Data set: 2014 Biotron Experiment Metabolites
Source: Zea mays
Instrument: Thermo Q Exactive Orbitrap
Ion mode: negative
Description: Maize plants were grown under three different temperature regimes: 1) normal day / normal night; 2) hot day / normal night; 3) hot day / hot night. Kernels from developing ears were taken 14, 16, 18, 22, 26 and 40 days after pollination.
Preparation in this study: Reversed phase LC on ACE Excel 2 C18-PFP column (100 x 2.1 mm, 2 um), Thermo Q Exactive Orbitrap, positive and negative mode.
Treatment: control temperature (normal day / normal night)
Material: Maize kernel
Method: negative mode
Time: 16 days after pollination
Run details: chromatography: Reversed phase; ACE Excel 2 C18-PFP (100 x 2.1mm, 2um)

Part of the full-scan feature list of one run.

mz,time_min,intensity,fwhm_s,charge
112.9722,7.15,5.9e4,4,-
229.0025,7.15,5.3e4,4,-
90.9936,7.15,4.7e4,3,-
303.0074,7.16,4.8e4,4,-
414.1033,7.16,3.9e4,4,-
213.0378,7.17,1.4e5,5,1
189.0404,7.17,1.1e5,4,1
459.1092,7.17,9.9e4,4,1
465.0622,7.17,4.7e4,4,-
329.0872,7.17,4.3e5,4,1
391.1222,7.17,3.6e5,4,1
375.0934,7.17,1.5e5,4,1
397.0749,7.17,1.4e5,4,1
180.9237,7.18,5.5e4,8,-
249.9636,7.18,5.7e4,88,-
194.9664,7.19,4.1e4,99,-
158.0821,7.20,9.8e4,4,-
96.9597,7.21,1.8e5,1,-
184.0613,7.22,2.3e5,4,1
339.1193,7.22,5.8e4,4,-
252.0486,7.22,4.3e4,4,-
411.0690,7.23,1.3e5,4,1
649.1737,7.23,1.1e5,3,1
151.0398,7.23,1.1e5,4,-
486.6704,7.23,9.9e4,3,2
314.0701,7.23,7.3e4,4,-
433.0514,7.23,7.1e4,4,-
579.0258,7.23,6.7e4,7,-
585.0423,7.23,5.9e4,5,-
413.0169,7.23,4.9e4,4,-
717.1616,7.23,4.9e4,3,1
90.9933,7.23,4.1e4,3,-
349.0695,7.24,3.0e5,4,1
443.0503,7.24,1.9e5,4,-
627.1920,7.24,1.3e5,3,1
511.0383,7.24,1.0e5,4,1
199.0068,7.24,5.0e4,25,-
91.0128,7.24,4.6e4,9,-
481.0043,7.24,3.9e4,4,-
107.0501,7.24,3.8e4,3,-
517.0546,7.24,1.9e5,5,1
371.0507,7.24,1.5e5,4,1
461.1303,7.24,4.1e4,4,-
111.0085,7.24,4.1e4,2,-
439.0379,7.25,6.2e4,5,1
96.9597,7.27,1.9e5,4,-
299.0773,7.28,2.9e5,4,1
367.0646,7.28,3.9e4,4,-
530.1505,7.28,4.2e5,5,1
190.0540,7.28,2.4e5,5,1
345.1182,7.28,1.2e5,4,1
598.1396,7.28,1.0e5,6,1
111.0086,7.29,4.0e4,11,-
256.0261,7.30,4.9e4,5,-
157.0115,7.30,7.8e4,90,-
198.0771,7.30,4.7e4,4,-
274.0328,7.31,4.6e4,4,-
206.0457,7.31,1.8e5,4,-
96.9597,7.32,2.0e5,8,-
104.9537,7.33,1.8e5,53,-
185.0930,7.33,3.8e4,4,-
189.0768,7.33,2.1e5,4,1
219.0872,7.33,9.1e4,4,-
154.9282,7.33,7.1e4,294,-
410.0705,7.33,4.3e4,4,-
342.0824,7.34,1.5e5,4,1
388.0878,7.34,9.3e4,4,1
343.1033,7.34,7.0e4,4,-
176.9602,7.34,6.0e4,94,-
211.0585,7.34,5.7e4,4,-
373.1133,7.34,5.4e4,3,1
113.0171,7.34,3.9e4,4,-
161.0819,7.35,4.9e5,5,1
229.0690,7.35,1.5e5,4,1
181.9763,7.35,7.4e4,106,-
170.9442,7.35,7.3e4,50,-
493.6610,7.35,3.8e4,4,2
152.9783,7.36,4.2e5,303,-
226.9272,7.36,1.0e5,302,-
427.0849,7.36,8.4e4,4,-
198.8941,7.36,6.3e4,72,-
91.0126,7.36,4.9e4,3,-
159.9789,7.36,4.8e4,20,-
260.8730,7.37,5.7e4,95,-
176.9520,7.37,3.8e4,84,-
232.9444,7.38,2.0e5,296,-
232.9144,7.38,9.7e4,118,-
126.9793,7.39,1.5e5,98,-
235.9259,7.40,9.9e4,67,-
112.9538,7.40,3.9e4,12,-
414.1033,7.41,4.0e4,6,-
300.9022,7.42,6.3e4,71,-
530.1506,7.43,4.1e5,6,1
598.1395,7.43,1.0e5,6,1
403.5548,7.43,8.8e4,23,-
113.0166,7.43,3.8e4,6,-
166.9240,7.43,8.4e4,175,-
259.1294,7.43,8.3e4,4,-
306.9183,7.43,7.6e4,48,-
332.0586,7.44,1.8e5,5,1
134.0471,7.44,1.5e5,7,-
238.9317,7.44,1.2e5,105,-
189.8889,7.44,5.3e4,208,-
117.9287,7.44,4.9e4,60,-
410.0745,7.44,1.8e5,5,1
296.0819,7.44,1.1e5,4,-
197.0426,7.44,5.9e4,8,-
322.9133,7.44,5.4e4,235,-
219.8928,7.44,4.2e4,23,-
316.9479,7.45,4.3e5,130,-
384.9346,7.45,1.5e5,18,-
160.9758,7.45,5.2e4,37,-
454.5710,7.45,4.3e4,19,-
378.9174,7.46,2.3e5,70,-
178.9490,7.46,9.8e4,241,-
334.0558,7.46,6.0e4,5,-
102.9565,7.46,4.7e5,287,-
129.0557,7.46,3.5e5,9,1
91.0126,7.46,4.4e4,2,-
304.9137,7.47,1.3e5,235,-
254.9262,7.47,1.3e5,241,-
226.9661,7.47,1.3e5,42,-
164.9272,7.47,2.5e5,291,-
446.9055,7.47,8.1e4,68,-
405.1375,7.47,4.2e4,4,-
175.9593,7.48,1.6e5,236,-
337.1498,7.48,1.5e5,4,1
232.0826,7.48,1.0e5,3,1
310.9307,7.49,4.8e5,236,-
128.9596,7.49,7.0e4,44,-
294.9531,7.49,4.4e4,41,-
368.8891,7.49,4.2e4,18,-
96.9597,7.50,2.0e5,11,-
146.9610,7.50,1.5e5,6,-
207.9311,7.50,9.2e4,67,-
158.9785,7.51,3.5e5,48,-
277.1221,7.51,6.4e4,4,-
343.1034,7.52,1.3e5,4,1
389.1087,7.52,1.1e5,3,1
784.1490,7.52,9.0e4,5,1
411.0904,7.52,7.3e4,3,1
265.0304,7.52,3.2e5,3,1
333.0177,7.52,1.0e5,3,-
327.0005,7.52,7.2e4,3,-
259.0136,7.52,6.9e4,4,-
508.0680,7.52,6.6e4,2,-
233.0195,7.52,5.3e4,3,-
394.9875,7.52,4.2e4,2,-
329.0871,7.53,2.2e5,3,1
440.0801,7.53,1.9e5,3,1
443.1919,7.53,1.1e5,3,1
210.0408,7.53,6.1e4,4,-
192.9285,7.53,4.4e4,72,-
397.0748,7.53,3.8e4,3,-
274.9860,7.53,3.8e4,3,-
640.0477,7.54,4.9e4,2,-
414.1031,7.55,4.1e5,3,1
566.1483,7.55,8.7e4,2,-
409.1251,7.55,7.1e4,4,-
494.0439,7.55,6.4e4,2,-
634.0307,7.55,4.9e4,2,-
588.1316,7.55,4.5e4,1,-
111.0086,7.55,4.1e4,9,-
588.0259,7.55,3.8e4,2,-
566.0425,7.56,1.8e5,3,1
500.1403,7.56,4.0e4,4,-
763.1798,7.56,5.3e4,2,-
821.1590,7.57,2.3e5,5,-
782.1724,7.57,1.5e5,6,-
843.1396,7.57,7.2e4,3,-
390.0799,7.57,4.4e4,3,-
293.1242,7.57,2.4e5,5,1
238.8915,7.57,2.3e5,189,-
762.1954,7.57,1.5e5,4,-
353.0872,7.57,1.3e5,4,-
741.1961,7.57,1.2e5,4,1
131.0712,7.57,7.2e4,7,-
144.9234,7.57,5.0e4,9,-
355.0670,7.57,4.4e4,3,-
458.0924,7.58,3.1e5,5,1
206.0452,7.58,2.1e5,6,-
181.0506,7.58,1.6e5,5,-
835.1802,7.58,1.3e5,4,-
80.9743,7.58,9.1e4,317,-
685.1817,7.58,4.6e4,2,-
447.4883,7.58,4.6e4,6,-
433.0723,7.58,4.1e4,4,-
692.2412,7.58,2.5e5,3,1
162.0548,7.58,2.1e5,6,1
102.9753,7.58,9.3e4,4,-
191.0195,7.58,9.2e4,3,-
368.8318,7.58,5.9e4,4,-
367.3610,7.58,5.1e4,5,-
439.0935,7.58,4.1e4,5,-
323.1345,7.59,4.8e5,5,1
468.0227,7.59,4.1e5,6,1
781.1683,7.59,4.1e5,6,-
499.0602,7.59,1.4e5,8,-
791.1239,7.59,9.8e4,5,1
662.2315,7.59,9.7e4,3,1
857.1634,7.59,9.6e4,4,-
899.2551,7.59,6.9e4,4,-
115.0035,7.59,4.2e4,5,-
452.0751,7.59,1.0e5,3,1
476.0305,7.59,9.6e4,8,1
684.1791,7.59,7.7e4,3,-
836.1847,7.59,6.0e4,3,-
412.0626,7.59,4.3e4,5,-
160.0389,7.59,4.1e4,3,-
100.9333,7.59,3.9e4,2,-
162.0487,7.59,3.9e4,1,-
432.0692,7.60,1.9e5,6,-
822.1596,7.60,1.0e5,5,-
775.1574,7.60,8.5e4,5,1
828.1786,7.60,8.3e4,6,1
133.0143,7.60,8.2e4,5,-
450.0803,7.60,4.8e4,5,-
88.9875,7.60,2.6e5,15,-
431.0937,7.60,2.1e5,4,-
889.1427,7.60,6.2e4,6,-
450.0324,7.60,5.1e4,7,-
546.0425,7.60,4.2e4,4,-
783.1751,7.60,4.1e4,4,-
331.0664,7.60,3.9e4,3,-
325.0962,7.61,2.0e5,5,1
694.2010,7.61,6.5e4,3,1
827.1744,7.62,2.2e5,6,-
452.0597,7.62,9.1e4,3,-
482.0922,7.62,3.3e5,6,1
178.9570,7.62,8.9e4,5,-
895.1621,7.62,6.8e4,7,-
228.0266,7.62,5.3e4,5,-
467.0155,7.62,4.4e4,4,-
823.1595,7.62,4.1e4,6,-
426.0572,7.63,3.7e5,9,-
536.0107,7.63,9.6e4,6,-
430.0721,7.63,6.6e4,6,-
407.0764,7.63,4.6e4,2,-
849.1554,7.63,4.0e4,4,-
488.0589,7.63,1.8e5,9,1
520.0380,7.63,1.5e5,9,1
817.1453,7.63,4.6e4,5,1
567.0465,7.63,4.2e4,4,1
448.0390,7.63,4.0e4,5,-
428.0531,7.64,1.1e5,9,1
270.0440,7.64,4.2e4,4,-
572.0618,7.64,2.1e5,5,1
427.0596,7.64,7.5e4,9,-
494.0438,7.64,7.5e4,5,1
225.0767,7.64,7.5e4,3,-
588.0258,7.64,5.1e4,6,1
153.0191,7.64,5.0e4,7,-
634.0305,7.64,4.4e4,5,-
452.0492,7.64,3.9e4,3,-
526.0554,7.65,1.3e5,5,-
389.1812,7.65,1.1e5,4,1
594.0429,7.65,4.2e4,4,-
598.1397,7.66,5.2e4,4,1
640.0487,7.66,4.6e4,5,-
427.0847,7.67,1.3e5,5,1
473.0909,7.67,9.5e4,5,1
395.0746,7.67,5.2e4,5,-
357.1191,7.68,4.7e4,4,-
243.0484,7.68,4.3e4,6,-
544.8885,7.69,6.3e4,32,-
367.0645,7.69,3.3e5,4,-
137.0243,7.69,1.6e5,5,-
156.9752,7.69,4.9e4,12,-
414.1179,7.70,1.9e5,4,1
435.0514,7.70,9.2e4,4,-
361.1121,7.70,7.1e4,6,-
482.1061,7.70,4.2e4,4,-
293.1241,7.71,3.9e5,6,1
318.1096,7.71,1.8e5,8,1
170.9414,7.71,8.2e4,39,-
82.9713,7.71,4.2e4,91,-
75.0081,7.71,1.3e5,32,-
172.0979,7.71,4.3e4,7,-
113.0178,7.71,3.8e4,4,-
273.0821,7.72,1.5e5,4,-
410.0627,7.72,7.6e4,4,-
398.1088,7.72,2.8e5,4,1
203.0822,7.72,2.2e5,4,1
352.1032,7.72,2.0e5,5,1
206.1012,7.72,1.9e5,4,1
129.9757,7.72,9.8e4,11,-
205.0949,7.72,5.8e4,4,-
339.0570,7.73,3.0e5,5,1
342.0764,7.73,2.8e5,4,1
420.0910,7.73,1.1e5,5,1
333.0408,7.73,7.9e4,5,1
407.0451,7.73,7.5e4,5,1
336.0588,7.73,7.4e4,5,1
341.0697,7.73,7.3e4,4,-
112.9822,7.73,6.5e4,6,-
401.0274,7.73,4.8e4,5,1
676.2085,7.73,4.3e4,4,1
189.8889,7.74,5.3e4,37,-
349.0123,7.74,4.3e4,5,-
200.9329,7.74,4.1e4,31,-
84.9902,7.74,4.9e4,13,-
197.9628,7.74,4.3e4,12,-
337.1498,7.75,2.8e5,4,1
405.1376,7.75,6.5e4,4,-
154.9282,7.75,5.7e4,11,-
334.9104,7.76,4.7e4,12,-
146.9386,7.77,4.9e5,257,-
152.9782,7.77,3.7e5,141,-
127.0149,7.77,1.1e5,145,-
196.9411,7.77,5.5e4,32,-
112.9726,7.77,5.3e4,20,-
112.9534,7.77,3.9e4,2,-
455.0975,7.77,7.1e4,5,-
213.0743,7.77,4.9e4,4,-
248.9183,7.77,4.8e4,14,-
266.9238,7.77,4.4e4,13,-
145.0869,7.78,1.2e5,4,-
197.9399,7.78,5.2e4,30,-
409.1250,7.79,8.3e4,4,1
401.1090,7.79,3.9e4,5,-
113.0172,7.79,3.9e4,6,-
124.9834,7.79,3.9e4,11,-
102.9565,7.80,4.4e5,12,-
172.9370,7.80,2.7e5,90,-
113.9887,7.81,2.7e5,14,-
343.1033,7.81,4.7e4,4,-
186.9295,7.81,4.7e4,11,-
111.0086,7.81,6.8e4,10,-
143.0349,7.82,1.4e5,5,-
322.9139,7.82,5.0e4,10,-
280.0825,7.82,3.9e4,3,-
96.9597,7.83,1.9e5,7,-
372.0845,7.84,3.8e5,4,1
518.0894,7.84,8.5e4,4,1
434.0859,7.84,6.3e4,4,1
420.1406,7.84,5.6e4,4,-
174.0553,7.85,1.4e5,3,-
293.1146,7.85,1.1e5,4,1
399.1039,7.85,8.3e4,4,1
816.1156,7.85,5.0e4,5,1
173.9260,7.85,3.9e4,8,-
602.1242,7.85,1.8e5,5,1
628.1214,7.85,6.9e4,5,-
178.9774,7.85,5.3e4,52,-
426.1409,7.85,4.0e4,3,-
588.1566,7.85,4.0e4,3,-
674.1239,7.86,2.6e5,4,1
596.1378,7.86,2.3e5,5,1
748.1287,7.86,1.7e5,5,1
566.1478,7.86,1.1e5,3,1
742.1131,7.86,8.6e4,4,1
664.1259,7.86,8.5e4,5,1
598.0861,7.86,8.4e4,4,1
764.0938,7.86,6.5e4,4,-
696.1079,7.86,6.1e4,4,1
561.1567,7.86,5.4e4,3,-
110.0246,7.86,4.4e4,39,-
588.1311,7.86,4.2e4,3,-
644.0927,7.86,4.2e4,4,-
670.1125,7.86,7.5e4,5,-
666.0738,7.86,6.0e4,4,-
562.1315,7.86,4.9e4,4,-
89.0240,7.87,1.7e5,1,-
512.2124,7.87,1.2e5,3,1
674.2655,7.87,7.5e4,3,1
604.1217,7.87,6.4e4,5,-
300.0548,7.88,3.9e4,4,-
475.1073,7.88,1.2e5,3,1
429.1010,7.88,1.0e5,4,1
243.0843,7.89,1.3e5,5,1
537.2190,7.89,3.8e4,2,-
89.0240,7.89,1.6e5,2,-
391.1238,7.89,4.0e4,5,-
644.2552,7.90,8.2e4,3,1
468.1502,7.90,4.0e5,5,1
504.1279,7.90,2.8e5,4,1
644.1155,7.90,5.5e4,4,-
572.1148,7.90,4.8e4,5,1
650.1313,7.91,1.8e5,5,1
566.1274,7.91,4.7e4,5,-
112.9822,7.92,7.7e4,3,-
198.8941,7.92,6.7e4,105,-
431.1188,7.92,7.1e4,4,1
337.0925,7.93,1.5e5,4,1
405.0792,7.94,3.9e4,4,-
112.9537,7.94,3.9e4,5,-
305.0777,7.95,3.9e5,5,1
373.0654,7.95,4.5e4,5,-
159.0660,7.96,3.2e5,6,-
96.9597,7.96,1.8e5,2,-
181.0482,7.96,5.9e4,5,-
466.0958,7.96,1.3e5,5,1
327.0594,7.96,5.5e4,4,-
227.1288,7.97,4.4e4,4,-
352.1031,7.97,4.4e5,5,1
420.0919,7.97,1.1e5,5,1
180.9236,7.97,5.9e4,25,-
398.1087,7.98,1.6e5,5,1
96.9597,7.99,1.8e5,3,-
160.9758,7.99,6.7e4,92,-
